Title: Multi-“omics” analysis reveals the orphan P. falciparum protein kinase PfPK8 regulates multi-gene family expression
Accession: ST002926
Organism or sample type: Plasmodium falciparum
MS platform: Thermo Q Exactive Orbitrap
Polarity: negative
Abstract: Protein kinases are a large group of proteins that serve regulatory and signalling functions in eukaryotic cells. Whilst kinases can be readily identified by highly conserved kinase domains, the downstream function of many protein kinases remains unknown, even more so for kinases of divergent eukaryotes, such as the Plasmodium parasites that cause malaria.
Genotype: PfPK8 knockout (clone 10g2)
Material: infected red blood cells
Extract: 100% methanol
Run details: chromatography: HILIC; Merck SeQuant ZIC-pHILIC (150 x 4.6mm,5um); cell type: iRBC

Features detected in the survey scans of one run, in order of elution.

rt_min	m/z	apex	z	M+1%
15.85	360.116	9.8e4	-	-
15.85	172.559	7.0e4	-	-
15.85	396.200	6.6e4	-	-
15.85	400.990	6.0e4	-	-
15.85	498.966	5.8e4	-	-
15.85	520.028	4.9e4	-	-
15.85	211.145	4.7e4	-	-
15.87	333.059	4.3e5	1	11
15.87	455.925	1.8e5	-	-
15.87	835.935	7.7e4	-	-
15.87	737.962	6.1e4	-	-
15.87	170.023	5.5e4	-	-
15.88	96.975	2.9e5	-	-
15.88	444.103	2.5e5	1	17
15.88	259.971	1.9e5	-	-
15.88	140.023	1.9e5	-	-
15.88	112.994	1.8e5	-	-
15.88	194.965	1.6e5	-	-
15.88	792.893	1.2e5	1	11
15.88	339.179	1.1e5	-	-
15.88	139.996	1.0e5	-	-
15.88	471.897	4.6e4	-	-
15.90	651.877	1.2e5	-	-
15.90	553.901	1.0e5	-	-
15.90	404.053	7.0e4	-	-
15.90	432.102	5.0e4	-	-
15.90	647.283	4.9e4	-	-
15.92	334.126	9.0e4	-	-
15.92	311.169	6.2e4	-	-
15.93	194.961	7.2e4	-	-
15.95	254.913	2.3e5	-	-
15.95	112.992	1.2e5	-	-
15.95	100.985	1.1e5	-	-
15.98	203.067	2.8e5	1	8
15.98	282.020	2.8e5	2	19
15.98	663.028	2.2e5	1	26
15.98	484.987	1.5e5	-	-
15.98	510.858	1.5e5	-	-
15.98	472.169	1.3e5	-	-
15.98	198.918	9.6e4	-	-
15.98	761.003	8.8e4	-	-
15.98	428.856	8.3e4	-	-
15.98	330.880	8.1e4	-	-
15.98	873.452	4.9e4	-	-
16.00	717.528	5.2e4	-	-
16.00	532.839	4.9e4	-	-
16.01	96.964	1.2e5	-	-
16.01	112.996	9.0e4	-	-
16.01	782.984	8.9e4	-	-
16.01	216.981	6.6e4	-	-
16.01	526.830	4.7e4	-	-
16.03	685.007	1.5e5	1	16
16.03	152.986	1.2e5	-	-
16.03	587.030	7.7e4	-	-
16.03	434.864	4.8e4	-	-
16.05	232.903	7.5e4	-	-
16.05	568.056	5.9e4	-	-
16.05	165.040	4.7e4	-	-
16.06	317.147	8.5e4	-	-
16.06	426.022	7.6e4	-	-
16.08	836.961	1.0e5	1	20
16.08	603.965	6.3e4	-	-
16.08	134.865	5.7e4	-	-
16.08	782.026	5.1e4	-	-
16.10	500.972	2.9e5	1	13
16.10	738.984	2.6e5	1	19
16.10	415.076	1.2e5	-	-
16.10	445.118	7.4e4	-	-
16.11	100.985	1.3e5	-	-
16.11	379.955	1.3e5	-	-
16.11	198.054	1.0e5	-	-
16.11	527.958	8.0e4	-	-
16.11	336.994	5.6e4	-	-
16.13	543.030	3.9e5	1	16
16.13	641.007	2.6e5	1	18
16.13	317.098	1.5e5	-	-
16.13	174.947	1.3e5	-	-
16.13	565.011	1.2e5	-	-
16.13	760.963	8.6e4	-	-
16.13	506.993	7.8e4	-	-
16.13	630.062	6.7e4	-	-
16.13	891.113	5.8e4	-	-
16.13	989.092	5.0e4	-	-
16.13	826.018	4.8e4	-	-
16.15	662.985	1.9e5	1	18
16.15	467.035	1.1e5	-	-
16.15	96.977	1.0e5	-	-
16.15	303.961	7.2e4	-	-
16.15	205.984	5.9e4	-	-
16.15	864.571	5.6e4	-	-
16.15	728.039	4.7e4	-	-
16.16	239.017	2.2e5	1	5
16.16	401.938	7.0e4	-	-
16.16	369.010	5.9e4	-	-
16.22	112.978	1.6e5	-	-
16.22	91.022	6.3e4	-	-
16.23	598.213	1.3e5	1	24
16.25	409.100	7.8e4	-	-
16.25	605.053	5.4e4	-	-
16.27	485.094	1.4e5	1	18
16.27	583.071	1.4e5	1	18
16.27	263.041	8.5e4	-	-
16.27	170.022	7.7e4	-	-
16.28	282.157	3.4e5	1	17
16.28	507.076	6.8e4	-	-
16.30	380.134	1.0e5	1	10
16.30	219.563	9.6e4	2	26
16.30	287.029	8.8e4	-	-
16.30	374.168	8.4e4	-	-
16.30	538.109	7.9e4	1	31
16.32	358.102	4.5e5	1	15
16.32	242.115	2.8e5	1	10
16.32	456.079	8.4e4	-	-
16.32	380.085	8.1e4	-	-
16.32	370.990	5.9e4	-	-
16.32	145.098	5.2e4	-	-
16.33	440.132	2.4e5	1	24
16.33	112.993	1.7e5	-	-
16.33	273.015	1.6e5	-	-
16.33	282.107	9.9e4	-	-
16.33	302.147	8.1e4	-	-
16.33	166.023	6.3e4	-	-
16.33	554.056	5.9e4	-	-
16.33	478.061	5.6e4	-	-
16.35	112.975	1.0e5	-	-
16.35	294.995	5.4e4	-	-
16.37	118.952	1.2e5	-	-
16.39	303.083	3.8e5	1	13
16.42	401.060	2.1e5	1	19
16.42	690.258	5.7e4	1	38
16.42	285.073	5.5e4	-	-
16.43	460.028	4.0e5	1	14
16.43	558.004	7.5e4	-	-
16.43	579.986	6.4e4	-	-
16.45	134.047	3.9e5	1	7
16.45	319.044	2.7e5	1	9
16.45	384.033	1.1e5	-	-
16.45	394.059	1.0e5	-	-
16.45	482.010	9.0e4	1	11
16.45	593.084	4.9e4	-	-
16.47	275.089	3.7e5	1	11
16.47	397.130	3.4e5	1	18
16.47	840.045	3.0e5	1	28
16.47	136.962	8.7e4	-	-
16.47	96.976	8.5e4	-	-
16.47	417.021	7.7e4	-	-
16.47	373.066	7.3e4	-	-
16.47	259.141	6.4e4	-	-
16.47	180.522	5.9e4	-	-
16.48	862.026	6.9e4	1	31
16.48	938.023	5.3e4	-	-
16.48	148.044	5.2e4	-	-
16.50	112.994	1.6e5	-	-
16.50	309.507	1.3e5	2	23
16.52	439.097	1.4e5	1	18
16.52	147.030	6.4e4	-	-
16.52	620.018	5.7e4	-	-
16.52	367.066	4.9e4	-	-
16.54	274.141	3.3e5	1	15
16.54	764.049	6.3e4	1	38
16.54	349.054	5.8e4	-	-
16.55	394.124	1.0e5	-	-
16.55	378.982	6.7e4	-	-
16.55	103.999	5.3e4	-	-
16.57	470.118	3.8e5	1	20
16.57	357.000	3.5e5	1	8
16.57	514.327	1.9e5	-	-
16.57	185.567	8.2e4	-	-
16.57	568.096	6.8e4	-	-
16.57	454.977	5.3e4	-	-
16.57	590.075	5.2e4	-	-
16.57	632.172	5.1e4	1	35
16.59	112.977	1.2e5	-	-
16.59	330.107	1.1e5	-	-
16.59	323.147	9.1e4	-	-
16.59	112.996	8.6e4	-	-
16.59	492.102	6.7e4	-	-
16.60	289.116	6.0e4	-	-
16.62	282.963	7.4e4	-	-
16.64	375.152	8.3e4	-	-
16.64	96.977	5.7e4	-	-
16.67	136.950	9.1e4	-	-
16.69	149.009	3.5e5	-	-
16.69	338.990	2.3e5	1	8
16.69	402.011	2.3e5	1	11
16.69	304.079	1.0e5	-	-
16.69	289.068	8.2e4	-	-
16.69	262.994	8.0e4	-	-
16.69	360.972	5.1e4	-	-
16.71	300.097	9.9e4	-	-
16.72	180.952	8.7e4	-	-
16.76	275.018	4.5e5	-	-
16.76	318.094	1.0e5	1	19
16.76	158.944	6.9e4	-	-
16.76	187.098	5.0e4	-	-
16.77	112.975	1.0e5	-	-
16.77	487.306	7.2e4	-	-
16.77	96.975	5.8e4	-	-
16.77	375.116	5.7e4	-	-
16.79	425.081	4.8e5	1	18
